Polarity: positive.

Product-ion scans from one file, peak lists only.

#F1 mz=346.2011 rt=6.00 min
Less abundant [15-50%]:
55.055 67.055 91.054 98.059 105.070 135.081 158.049 220.003
Abundant [50-100%]:
107.086

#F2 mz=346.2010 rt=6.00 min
Low abundance [0-15%]:
56.976 135.081 161.128 213.147
Less abundant [15-50%]:
163.075 189.090 304.250
Abundant [50-100%]:
215.192

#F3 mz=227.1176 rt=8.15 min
Low abundance [0-15%]:
156.915
Abundant [50-100%]:
90.977 227.118

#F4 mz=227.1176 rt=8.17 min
Low abundance [0-15%]:
212.094 219.982
Abundant [50-100%]:
90.977 227.118

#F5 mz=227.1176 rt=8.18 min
Abundant [50-100%]:
90.977 227.118
